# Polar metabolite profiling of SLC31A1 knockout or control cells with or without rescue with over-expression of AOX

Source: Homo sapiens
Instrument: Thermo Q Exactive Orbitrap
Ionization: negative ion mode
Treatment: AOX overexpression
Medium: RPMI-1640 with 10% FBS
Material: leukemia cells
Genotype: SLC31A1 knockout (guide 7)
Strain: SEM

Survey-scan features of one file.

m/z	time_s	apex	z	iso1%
413.084	314	8.6e5	-	-
199.022	315	1.4e6	-	-
138.968	315	1.2e6	-	-
395.051	316	1.3e6	-	-
258.027	316	1.2e6	-	-
258.060	317	6.8e5	-	-
274.000	317	6.5e5	-	-
230.009	318	1.2e6	-	-
168.046	320	1.2e6	-	-
197.481	320	9.5e5	-	-
234.970	320	7.8e5	-	-
259.970	321	1.3e6	-	-
179.996	321	1.2e6	-	-
243.985	321	1.1e6	-	-
335.017	321	1.0e6	-	-
156.996	321	1.0e6	-	-
230.995	321	8.5e5	-	-
189.979	321	7.5e5	-	-
257.938	323	1.0e6	-	-
399.960	323	6.6e5	-	-
395.996	324	9.5e5	-	-
153.946	324	7.0e5	-	-
234.985	324	6.7e5	-	-
394.882	327	9.8e5	-	-
261.062	327	8.4e5	-	-
197.481	328	6.5e5	-	-
263.973	328	6.2e5	-	-
139.030	328	4.8e5	-	-
273.962	330	3.0e5	-	-
258.088	330	1.4e6	-	-
175.486	330	1.0e6	-	-
156.001	330	9.6e5	-	-
159.030	330	9.3e5	-	-
184.023	330	7.7e5	-	-
222.982	330	7.4e5	-	-
121.030	330	5.3e5	-	-
152.984	331	1.1e6	-	-
146.007	331	4.7e5	-	-
395.914	333	8.0e5	-	-
111.008	333	1.1e6	-	-
87.996	333	9.8e5	-	-
255.233	334	8.6e5	-	-
149.998	334	7.4e5	-	-
167.988	334	6.0e5	-	-
202.987	336	7.9e5	-	-
394.750	337	1.2e6	-	-
121.030	337	6.5e5	-	-
154.048	337	5.8e5	-	-
395.049	338	9.7e5	-	-
396.022	338	7.0e5	-	-
399.969	338	3.0e5	-	-
145.014	339	1.0e6	-	-
257.866	339	9.3e5	-	-
307.129	339	4.1e5	-	-
277.991	340	1.1e6	-	-
141.019	340	1.4e6	-	-
394.761	340	1.3e6	-	-
154.995	340	9.9e5	-	-
222.982	340	7.4e5	-	-
258.026	340	7.3e5	-	-
303.958	341	3.1e5	-	-
258.097	342	7.8e5	-	-
306.843	342	4.0e5	-	-
244.007	342	3.1e5	-	-
395.169	343	1.2e6	-	-
154.996	343	1.1e6	-	-
205.974	343	6.1e5	-	-
75.009	343	4.3e5	-	-
241.975	343	4.3e5	-	-
395.160	344	6.3e5	-	-
258.085	344	3.9e5	-	-
258.091	345	1.1e6	-	-
197.481	345	6.3e5	-	-
71.014	345	4.7e5	-	-
108.003	345	4.2e5	-	-
90.028	346	5.0e5	-	-
228.008	346	4.5e5	-	-
167.988	346	4.3e5	-	-
156.996	346	4.1e5	-	-
147.020	346	3.4e5	-	-
235.978	346	2.7e5	-	-
262.983	347	5.6e5	-	-
586.993	348	1.3e6	-	-
395.995	348	8.0e5	-	-
217.021	348	6.6e5	-	-
256.047	348	2.2e5	-	-
106.996	349	1.2e6	-	-
85.030	349	1.1e6	-	-
152.985	349	7.0e5	-	-
87.997	349	6.0e5	-	-
257.865	350	4.3e5	-	-
102.020	351	9.2e5	-	-
122.025	351	7.3e5	-	-
152.984	351	6.2e5	-	-
111.994	351	5.0e5	-	-
795.944	351	3.7e5	-	-
78.906	351	3.2e5	-	-
394.882	352	8.0e5	-	-
306.957	352	6.0e5	-	-
415.011	352	4.1e5	-	-
396.909	352	3.4e5	-	-
153.067	352	5.4e5	-	-
306.836	352	1.8e5	-	-
394.746	353	7.5e5	-	-
234.985	354	2.8e5	-	-
759.975	355	1.1e6	-	-
130.023	355	4.8e5	-	-
587.996	355	4.6e5	-	-
127.004	355	3.9e5	-	-
94.996	356	6.7e5	-	-
87.009	356	5.5e5	-	-
307.129	356	3.2e5	-	-
274.000	356	2.4e5	-	-
394.774	358	5.4e5	-	-
257.880	358	2.0e5	-	-
123.986	358	5.6e5	-	-
201.088	358	3.7e5	-	-
143.108	358	3.7e5	-	-
202.987	358	3.2e5	-	-
230.009	358	2.9e5	-	-
106.996	359	1.2e6	-	-
283.264	359	2.9e5	-	-
185.965	359	2.7e5	-	-
316.040	359	2.5e5	-	-
257.960	361	1.0e6	-	-
458.909	361	7.9e5	1	47
152.985	361	7.5e5	-	-
429.937	361	5.1e5	-	-
335.017	361	4.5e5	-	-
394.762	362	1.0e6	-	-
822.914	362	6.5e5	-	-
135.057	362	2.5e5	-	-
219.176	362	2.3e5	-	-
460.907	363	1.7e5	-	-
154.058	364	4.7e5	-	-
90.028	364	4.5e5	-	-
117.019	364	4.1e5	-	-
584.977	364	3.0e5	-	-
306.844	364	2.3e5	-	-
257.945	365	3.6e5	-	-
365.998	365	1.7e5	-	-
228.951	365	6.7e5	-	-
813.927	365	5.8e5	-	-
121.051	365	3.3e5	-	-
399.961	365	2.4e5	-	-
248.973	365	2.2e5	-	-
156.959	365	2.1e5	-	-
111.994	365	2.1e5	-	-
394.756	366	1.2e6	1	21
292.965	366	8.2e5	-	-
395.187	366	7.3e5	-	-
338.958	367	9.1e5	-	-
379.979	367	4.8e5	-	-
166.015	367	3.1e5	-	-
98.025	367	2.0e5	-	-
78.906	367	1.7e5	-	-
177.979	368	4.6e5	-	-
186.957	368	4.4e5	-	-
323.062	368	3.4e5	-	-
149.998	368	3.2e5	-	-
244.007	368	2.6e5	-	-
258.026	368	2.5e5	-	-
143.108	368	2.4e5	-	-
395.051	369	7.5e5	-	-
760.971	370	5.3e5	-	-
156.001	370	4.1e5	-	-
174.013	370	3.0e5	-	-
369.004	370	2.8e5	-	-
126.968	371	9.0e5	-	-
106.996	371	7.8e5	-	-
87.996	371	6.2e5	-	-
154.048	371	3.4e5	-	-
152.985	373	7.6e5	-	-
813.926	373	5.5e5	-	-
123.056	373	4.4e5	-	-
306.967	374	1.1e6	-	-
277.992	374	9.0e5	-	-
307.004	374	7.9e5	-	-
372.958	374	2.4e5	-	-
168.046	374	2.2e5	-	-
98.994	374	2.1e5	-	-
378.970	374	1.9e5	-	-
106.996	376	8.4e5	-	-
394.758	377	1.5e6	-	-
152.985	377	7.6e5	-	-
75.009	377	4.4e5	-	-
310.977	377	3.2e5	-	-
306.843	377	3.0e5	-	-
78.906	377	2.4e5	-	-
139.985	379	5.0e5	-	-
352.981	379	4.4e5	-	-
228.008	379	3.5e5	-	-
394.897	380	1.3e6	-	-
257.873	380	8.3e5	-	-
164.018	380	6.8e5	-	-
108.003	380	5.7e5	-	-
225.997	380	4.3e5	-	-
177.979	380	4.3e5	-	-
88.106	380	3.5e5	-	-
286.920	380	2.9e5	-	-
